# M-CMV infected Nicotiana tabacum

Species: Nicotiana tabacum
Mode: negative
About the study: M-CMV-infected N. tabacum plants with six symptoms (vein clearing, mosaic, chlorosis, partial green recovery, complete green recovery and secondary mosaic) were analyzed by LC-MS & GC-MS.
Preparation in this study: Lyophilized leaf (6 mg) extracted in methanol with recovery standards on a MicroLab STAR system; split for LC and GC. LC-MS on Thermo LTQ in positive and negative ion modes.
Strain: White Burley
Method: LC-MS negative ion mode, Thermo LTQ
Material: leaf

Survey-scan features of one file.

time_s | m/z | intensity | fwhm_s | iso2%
215 | 598.1 | 6.2e2 | 5 | -
215 | 518.9 | 1.9e3 | 2 | -
215 | 299.2 | 1.5e3 | 3 | -
215 | 301.2 | 9.7e2 | 3 | -
215 | 312.3 | 5.6e2 | 14 | -
215 | 339.0 | 5.4e2 | 15 | -
215 | 416.4 | 5.2e2 | 7 | -
216 | 449.3 | 3.0e3 | 2 | -
216 | 608.5 | 1.1e3 | 3 | -
216 | 424.2 | 9.0e2 | 4 | -
216 | 323.2 | 7.8e2 | 3 | -
216 | 287.1 | 6.5e2 | 10 | -
216 | 518.3 | 5.8e2 | 5 | -
216 | 617.1 | 5.6e2 | 3 | -
216 | 422.1 | 3.0e3 | 3 | -
216 | 983.3 | 2.9e3 | 7 | 23
216 | 535.3 | 1.6e3 | 5 | -
216 | 730.7 | 6.9e2 | 5 | -
216 | 574.6 | 6.0e2 | 7 | -
216 | 400.6 | 5.4e2 | 10 | -
216 | 486.8 | 5.0e2 | 3 | -
217 | 789.2 | 2.9e3 | 3 | -
217 | 451.3 | 1.8e3 | 3 | -
217 | 373.1 | 1.5e3 | 3 | -
217 | 394.4 | 7.5e2 | 3 | -
217 | 955.3 | 5.8e2 | 7 | -
217 | 657.4 | 8.1e2 | 3 | -
217 | 559.2 | 6.0e2 | 5 | -
217 | 833.2 | 5.7e2 | 4 | -
217 | 596.5 | 5.3e2 | 5 | -
217 | 356.3 | 5.3e2 | 9 | -
217 | 394.9 | 5.0e2 | 8 | -
218 | 456.3 | 1.0e3 | 4 | -
218 | 473.4 | 8.3e2 | 3 | -
218 | 514.6 | 8.1e2 | 4 | -
218 | 541.0 | 7.8e2 | 4 | -
218 | 492.5 | 7.2e2 | 8 | -
218 | 457.2 | 7.0e2 | 7 | -
218 | 557.2 | 6.6e2 | 5 | -
218 | 561.5 | 6.1e2 | 4 | -
218 | 579.1 | 6.1e2 | 4 | -
218 | 558.3 | 5.2e2 | 13 | -
218 | 228.2 | 3.3e3 | 2 | -
218 | 494.1 | 2.8e3 | 2 | 14
218 | 453.3 | 1.3e3 | 2 | -
218 | 331.2 | 1.2e3 | 3 | -
218 | 520.2 | 1.0e3 | 2 | -
218 | 479.2 | 8.0e2 | 2 | -
218 | 379.3 | 7.9e2 | 4 | -
218 | 493.4 | 7.8e2 | 5 | -
218 | 410.5 | 7.7e2 | 4 | -
218 | 642.1 | 7.4e2 | 4 | -
218 | 602.2 | 7.2e2 | 2 | -
218 | 523.1 | 7.0e2 | 6 | -
218 | 573.2 | 6.4e2 | 3 | -
218 | 298.2 | 5.0e2 | 23 | -
219 | 444.4 | 3.0e3 | 2 | -
219 | 443.4 | 1.2e3 | 3 | -
219 | 601.1 | 1.0e3 | 3 | -
219 | 474.4 | 7.4e2 | 4 | -
219 | 857.2 | 5.6e2 | 5 | -
219 | 886.8 | 5.5e2 | 5 | -
219 | 461.4 | 4.3e3 | 2 | -
219 | 471.4 | 1.3e3 | 4 | -
219 | 742.4 | 9.9e2 | 4 | -
219 | 856.7 | 9.0e2 | 3 | -
219 | 866.1 | 7.9e2 | 2 | -
219 | 391.3 | 7.6e2 | 4 | -
219 | 953.4 | 7.4e2 | 3 | -
219 | 469.4 | 6.7e2 | 10 | -
219 | 385.1 | 5.3e2 | 5 | -
219 | 880.9 | 5.2e2 | 3 | -
220 | 483.4 | 1.5e3 | 2 | -
220 | 291.2 | 1.1e3 | 3 | -
220 | 178.3 | 1.0e3 | 3 | -
220 | 407.1 | 6.6e2 | 6 | -
220 | 865.4 | 6.5e2 | 7 | -
220 | 446.4 | 4.0e3 | 2 | -
220 | 289.2 | 1.9e3 | 2 | -
220 | 585.5 | 1.5e3 | 3 | 28
220 | 326.1 | 5.6e2 | 3 | -
221 | 221.1 | 3.2e3 | 4 | -
221 | 720.5 | 2.2e3 | 3 | 18
221 | 499.1 | 1.5e3 | 3 | -
221 | 603.0 | 1.5e3 | 3 | -
221 | 852.5 | 1.0e3 | 2 | -
221 | 324.2 | 8.9e2 | 3 | -
221 | 482.5 | 5.4e2 | 4 | -
221 | 736.3 | 4.9e2 | 10 | -
221 | 837.5 | 1.8e3 | 3 | -
221 | 426.4 | 1.4e3 | 3 | -
221 | 851.3 | 1.1e3 | 2 | -
221 | 420.3 | 1.0e3 | 3 | -
221 | 387.3 | 9.5e2 | 3 | -
221 | 634.7 | 6.5e2 | 5 | -
221 | 764.5 | 5.2e2 | 3 | -
222 | 488.4 | 2.8e3 | 3 | -
222 | 375.3 | 1.5e3 | 3 | -
222 | 265.0 | 1.1e3 | 3 | -
222 | 395.3 | 7.7e2 | 3 | -
222 | 459.3 | 7.5e2 | 5 | -
222 | 372.2 | 6.7e2 | 7 | -
222 | 634.4 | 6.5e2 | 3 | -
222 | 551.3 | 6.0e2 | 11 | -
222 | 481.3 | 5.5e2 | 11 | -
222 | 366.5 | 5.1e2 | 4 | -
222 | 615.1 | 4.9e2 | 7 | -
223 | 819.4 | 2.2e3 | 4 | -
223 | 250.4 | 1.9e3 | 5 | -
223 | 487.2 | 1.6e3 | 3 | -
223 | 671.0 | 1.1e3 | 3 | -
223 | 236.5 | 9.6e2 | 2 | -
223 | 693.2 | 8.1e2 | 3 | -
223 | 361.2 | 6.0e2 | 4 | -
223 | 305.1 | 5.7e2 | 9 | -
223 | 884.3 | 4.4e3 | 3 | 22
223 | 885.4 | 2.1e3 | 3 | -
223 | 280.4 | 1.0e3 | 8 | -
223 | 509.5 | 7.7e2 | 4 | -
223 | 714.5 | 6.9e2 | 6 | -
223 | 513.2 | 6.7e2 | 6 | -
223 | 647.5 | 6.2e2 | 6 | -
223 | 733.4 | 6.0e2 | 4 | -
223 | 584.8 | 5.8e2 | 4 | -
223 | 953.3 | 5.2e2 | 4 | -
223 | 348.2 | 5.2e2 | 6 | -
224 | 884.4 | 2.5e3 | 4 | -
224 | 371.2 | 1.3e3 | 4 | -
224 | 339.2 | 1.0e3 | 4 | -
224 | 891.3 | 1.0e3 | 4 | -
224 | 425.2 | 7.9e2 | 6 | -
224 | 463.4 | 7.3e2 | 13 | -
224 | 272.2 | 6.9e2 | 13 | -
224 | 405.3 | 1.9e3 | 3 | -
224 | 267.1 | 9.5e2 | 9 | -
224 | 474.9 | 6.3e2 | 6 | -
225 | 321.1 | 3.2e3 | 2 | -
225 | 396.0 | 2.0e3 | 2 | 23
225 | 418.2 | 7.1e2 | 8 | -
225 | 224.2 | 6.4e2 | 6 | -
225 | 437.2 | 6.1e2 | 6 | -
225 | 253.2 | 1.7e3 | 7 | -
225 | 965.3 | 8.6e2 | 4 | -
226 | 293.3 | 3.9e3 | 2 | -
226 | 938.2 | 3.9e3 | 2 | -
226 | 617.4 | 1.3e3 | 3 | -
226 | 403.2 | 7.4e2 | 2 | -
226 | 258.9 | 6.6e2 | 6 | -
226 | 334.3 | 6.1e2 | 8 | -
226 | 609.4 | 5.3e2 | 6 | -
226 | 455.2 | 5.2e2 | 6 | -
226 | 111.2 | 2.0e3 | 9 | -
226 | 576.3 | 1.0e3 | 2 | -
226 | 337.1 | 8.0e2 | 4 | -
226 | 809.4 | 7.7e2 | 3 | -
226 | 110.1 | 6.4e2 | 41 | -
226 | 801.6 | 5.2e2 | 9 | -
226 | 477.3 | 5.2e2 | 16 | -
226 | 557.3 | 5.0e2 | 9 | -
227 | 289.2 | 2.4e3 | 2 | -
227 | 517.2 | 1.9e3 | 3 | -
227 | 444.4 | 1.7e3 | 3 | -
227 | 178.3 | 1.6e3 | 3 | -
227 | 327.2 | 8.7e2 | 6 | -
227 | 383.2 | 5.3e2 | 3 | -
227 | 394.3 | 5.2e2 | 9 | -
227 | 296.4 | 5.2e2 | 8 | -
227 | 349.3 | 5.1e2 | 6 | -
227 | 438.3 | 5.0e2 | 7 | -
227 | 821.4 | 4.0e3 | 3 | -
227 | 852.5 | 2.3e3 | 3 | -
227 | 387.3 | 1.9e3 | 4 | -
227 | 443.3 | 1.7e3 | 3 | -
227 | 254.2 | 1.3e3 | 5 | -
227 | 698.4 | 1.1e3 | 4 | -
227 | 533.4 | 1.1e3 | 2 | -
227 | 696.4 | 8.2e2 | 5 | -
227 | 416.3 | 7.3e2 | 9 | -
227 | 409.3 | 6.6e2 | 11 | -
227 | 314.3 | 6.5e2 | 7 | -
227 | 353.2 | 5.8e2 | 17 | -
227 | 428.5 | 5.5e2 | 5 | -
228 | 325.3 | 2.4e3 | 2 | -
228 | 475.3 | 1.3e3 | 3 | -
228 | 363.3 | 9.9e2 | 3 | -
228 | 388.4 | 8.7e2 | 3 | -
228 | 456.6 | 7.4e2 | 3 | -
228 | 823.2 | 6.6e2 | 3 | -
228 | 503.3 | 6.3e2 | 6 | -
228 | 539.4 | 5.1e2 | 4 | -
229 | 453.4 | 4.3e3 | 2 | -
229 | 819.4 | 2.2e3 | 5 | -
229 | 329.3 | 2.0e3 | 3 | -
229 | 825.5 | 1.7e3 | 3 | 25
229 | 847.4 | 9.4e2 | 4 | -
229 | 319.5 | 9.2e2 | 3 | -
229 | 879.0 | 8.6e2 | 5 | -
229 | 897.0 | 6.3e2 | 5 | -
229 | 502.3 | 6.3e2 | 2 | -
229 | 905.3 | 5.0e2 | 3 | -
229 | 857.3 | 4.4e3 | 4 | 16
229 | 864.4 | 1.8e3 | 2 | 24
229 | 345.2 | 1.6e3 | 2 | -
229 | 417.2 | 1.3e3 | 3 | -
229 | 898.0 | 1.1e3 | 3 | -
229 | 439.1 | 1.1e3 | 3 | -
229 | 441.0 | 8.2e2 | 4 | -
229 | 901.0 | 6.5e2 | 3 | -
229 | 952.2 | 5.5e2 | 6 | -
229 | 841.4 | 5.3e2 | 10 | -
229 | 82.2 | 5.2e2 | 5 | -
230 | 400.6 | 8.4e2 | 5 | -
230 | 833.3 | 6.5e2 | 3 | -
230 | 339.2 | 2.4e3 | 3 | -
230 | 371.1 | 1.7e3 | 4 | -
230 | 636.5 | 1.3e3 | 3 | -
230 | 637.5 | 1.1e3 | 2 | -
230 | 307.2 | 1.1e3 | 3 | -
230 | 884.3 | 8.8e2 | 5 | -
230 | 315.3 | 5.4e2 | 4 | -
230 | 357.3 | 2.4e3 | 3 | -
230 | 482.1 | 1.1e3 | 3 | -
230 | 292.3 | 5.2e2 | 16 | -
231 | 445.4 | 1.9e3 | 3 | -
231 | 793.4 | 1.9e3 | 2 | -
231 | 160.2 | 1.4e3 | 11 | -
231 | 447.3 | 7.2e2 | 5 | -
231 | 631.0 | 5.5e2 | 5 | -
232 | 285.2 | 3.9e3 | 2 | 14
232 | 391.3 | 3.2e3 | 3 | -
232 | 405.2 | 1.7e3 | 3 | -
232 | 487.3 | 1.5e3 | 2 | -
232 | 527.4 | 1.5e3 | 2 | -
232 | 632.4 | 1.5e3 | 3 | -
232 | 415.2 | 1.1e3 | 2 | -
232 | 519.3 | 1.1e3 | 5 | -
232 | 463.2 | 8.6e2 | 3 | -
232 | 407.3 | 8.6e2 | 5 | -
232 | 465.3 | 6.9e2 | 14 | -
232 | 393.5 | 6.7e2 | 4 | -
232 | 435.2 | 6.7e2 | 10 | -
232 | 740.2 | 6.6e2 | 4 | -
232 | 453.0 | 3.7e3 | 2 | -
232 | 432.1 | 2.9e3 | 3 | -
232 | 429.3 | 2.5e3 | 2 | -
232 | 86.2 | 1.6e3 | 19 | -
232 | 412.8 | 1.1e3 | 5 | -
232 | 491.1 | 8.4e2 | 5 | -
232 | 516.4 | 6.8e2 | 3 | -
232 | 288.2 | 6.0e2 | 5 | -
232 | 823.4 | 6.0e2 | 5 | -
232 | 515.3 | 5.8e2 | 4 | -
232 | 497.2 | 5.8e2 | 7 | -
233 | 453.4 | 3.3e3 | 3 | -
233 | 468.4 | 1.9e3 | 3 | -
233 | 543.1 | 1.9e3 | 2 | -
233 | 586.3 | 1.1e3 | 4 | -
233 | 555.4 | 6.9e2 | 8 | -
233 | 537.3 | 6.4e2 | 5 | -
233 | 379.3 | 5.6e2 | 7 | -
233 | 612.8 | 5.0e2 | 5 | -
233 | 485.3 | 2.2e3 | 2 | -
233 | 472.4 | 2.1e3 | 3 | -
233 | 356.3 | 8.3e2 | 3 | -
233 | 312.2 | 8.2e2 | 2 | -
233 | 257.2 | 7.4e2 | 19 | -
233 | 333.2 | 6.8e2 | 12 | -
233 | 535.5 | 6.8e2 | 4 | -
233 | 377.1 | 6.8e2 | 3 | -
233 | 766.9 | 5.4e2 | 6 | -
234 | 315.2 | 2.3e3 | 3 | -
234 | 441.3 | 6.0e2 | 15 | -
234 | 687.3 | 5.9e2 | 2 | -
234 | 456.2 | 5.1e2 | 4 | -
234 | 449.3 | 2.3e3 | 2 | -
234 | 521.3 | 7.7e2 | 11 | -
234 | 827.3 | 7.5e2 | 3 | -
234 | 828.4 | 6.7e2 | 6 | -
234 | 657.2 | 5.9e2 | 2 | -
234 | 444.6 | 5.7e2 | 4 | -
234 | 500.9 | 5.6e2 | 5 | -
234 | 674.4 | 5.2e2 | 6 | -
235 | 659.4 | 7.3e2 | 3 | -
235 | 437.3 | 6.8e2 | 4 | -
235 | 660.3 | 6.1e2 | 3 | -
235 | 677.5 | 5.7e2 | 3 | -
235 | 569.0 | 5.7e2 | 8 | -
235 | 305.1 | 5.2e2 | 3 | -
235 | 579.2 | 4.9e2 | 7 | -
235 | 733.2 | 3.8e3 | 2 | -
235 | 277.2 | 1.7e3 | 4 | -
235 | 402.3 | 7.4e2 | 7 | -
235 | 286.8 | 6.2e2 | 3 | -
235 | 381.1 | 5.4e2 | 8 | -
235 | 536.8 | 5.3e2 | 9 | -
236 | 661.6 | 6.4e2 | 10 | -
236 | 531.4 | 5.5e2 | 10 | -
236 | 641.5 | 5.0e2 | 9 | -
236 | 906.4 | 2.4e3 | 2 | -
236 | 424.2 | 1.5e3 | 4 | -
236 | 467.3 | 8.0e2 | 7 | -
236 | 334.5 | 6.4e2 | 4 | -
236 | 278.3 | 6.4e2 | 11 | -
236 | 831.4 | 5.8e2 | 4 | -
237 | 803.4 | 3.5e3 | 3 | -
237 | 967.4 | 1.1e3 | 4 | -
237 | 419.3 | 9.0e2 | 4 | -
237 | 365.1 | 8.0e2 | 5 | -
237 | 496.4 | 6.5e2 | 17 | -
237 | 350.6 | 6.1e2 | 4 | -
237 | 825.3 | 5.3e2 | 4 | -
237 | 300.4 | 4.8e3 | 2 | -
237 | 206.4 | 1.3e3 | 4 | -
237 | 631.4 | 1.2e3 | 3 | -
237 | 393.1 | 1.1e3 | 2 | -
237 | 623.3 | 8.6e2 | 4 | -
237 | 612.4 | 6.5e2 | 4 | -
237 | 385.2 | 5.6e2 | 9 | -
237 | 641.2 | 5.1e2 | 3 | -
237 | 528.8 | 5.0e2 | 9 | -
238 | 327.3 | 1.3e3 | 7 | -
238 | 96.1 | 1.2e3 | 14 | -
238 | 600.9 | 9.6e2 | 4 | -
238 | 328.3 | 7.0e2 | 8 | -
238 | 320.6 | 5.3e2 | 3 | -
238 | 837.4 | 1.2e3 | 4 | -
238 | 272.6 | 1.0e3 | 10 | -
238 | 642.4 | 5.9e2 | 7 | -
238 | 539.0 | 5.0e2 | 5 | -
239 | 289.1 | 1.8e3 | 2 | -
239 | 389.3 | 1.8e3 | 8 | -
239 | 469.2 | 1.1e3 | 4 | -
239 | 250.3 | 1.8e3 | 10 | -
239 | 409.4 | 1.4e3 | 3 | -
239 | 863.3 | 1.4e3 | 2 | -
239 | 841.2 | 1.3e3 | 2 | -
239 | 533.5 | 7.7e2 | 4 | -
239 | 510.4 | 6.9e2 | 5 | -
239 | 374.3 | 6.5e2 | 9 | -
239 | 484.5 | 5.5e2 | 10 | -
239 | 314.3 | 5.3e2 | 10 | -
239 | 643.1 | 5.2e2 | 5 | -
240 | 849.4 | 3.2e3 | 2 | -
240 | 634.5 | 3.1e3 | 3 | -
240 | 369.1 | 2.4e3 | 3 | -
240 | 806.5 | 1.2e3 | 2 | -
240 | 489.4 | 1.2e3 | 3 | -
240 | 997.2 | 8.4e2 | 3 | -
240 | 504.3 | 8.1e2 | 2 | -
240 | 317.0 | 6.9e2 | 8 | -
240 | 317.8 | 6.6e2 | 12 | -
240 | 387.2 | 3.1e3 | 2 | -
240 | 550.7 | 6.8e2 | 2 | -
240 | 731.1 | 5.8e2 | 4 | -
240 | 501.2 | 5.1e2 | 9 | -
241 | 889.1 | 1.5e3 | 2 | -
241 | 655.4 | 1.4e3 | 2 | -
241 | 291.2 | 1.4e3 | 2 | -
241 | 585.5 | 8.1e2 | 3 | -
241 | 338.5 | 5.2e2 | 9 | -
241 | 474.5 | 4.6e3 | 3 | 15
241 | 452.4 | 7.9e2 | 4 | -
242 | 391.3 | 1.3e3 | 3 | -
242 | 407.3 | 9.9e2 | 4 | -
242 | 282.3 | 6.1e2 | 2 | -
242 | 394.5 | 5.5e2 | 7 | -
242 | 560.8 | 4.9e2 | 7 | -
242 | 451.3 | 1.2e3 | 3 | -
242 | 434.2 | 1.1e3 | 2 | -
242 | 673.1 | 9.6e2 | 3 | -
242 | 499.2 | 9.5e2 | 2 | -
242 | 477.2 | 9.2e2 | 4 | -
242 | 407.0 | 9.2e2 | 4 | -
242 | 393.4 | 9.1e2 | 2 | -
242 | 657.4 | 8.4e2 | 2 | -
242 | 857.6 | 7.2e2 | 2 | -
242 | 577.3 | 6.0e2 | 8 | -
242 | 437.2 | 5.3e2 | 10 | -
242 | 613.2 | 5.2e2 | 7 | -
242 | 579.1 | 5.1e2 | 3 | -
242 | 576.4 | 5.0e2 | 8 | -
243 | 431.4 | 7.1e2 | 5 | -
243 | 852.5 | 5.8e2 | 10 | -
243 | 309.2 | 5.6e2 | 10 | -
243 | 612.9 | 5.5e2 | 7 | -
243 | 427.1 | 5.0e2 | 4 | -
243 | 395.3 | 4.4e3 | 2 | 13
243 | 457.3 | 1.6e3 | 2 | -
243 | 348.7 | 1.3e3 | 3 | -
243 | 585.1 | 7.7e2 | 12 | -
243 | 492.5 | 6.8e2 | 5 | -
243 | 645.3 | 6.5e2 | 6 | -
243 | 539.2 | 6.4e2 | 4 | -
243 | 365.2 | 5.9e2 | 5 | -
243 | 586.3 | 5.5e2 | 7 | -
244 | 285.2 | 4.2e3 | 2 | -
244 | 470.4 | 4.2e3 | 4 | -
244 | 265.1 | 3.8e3 | 2 | -
244 | 517.3 | 1.4e3 | 3 | -
244 | 82.4 | 8.4e2 | 5 | -
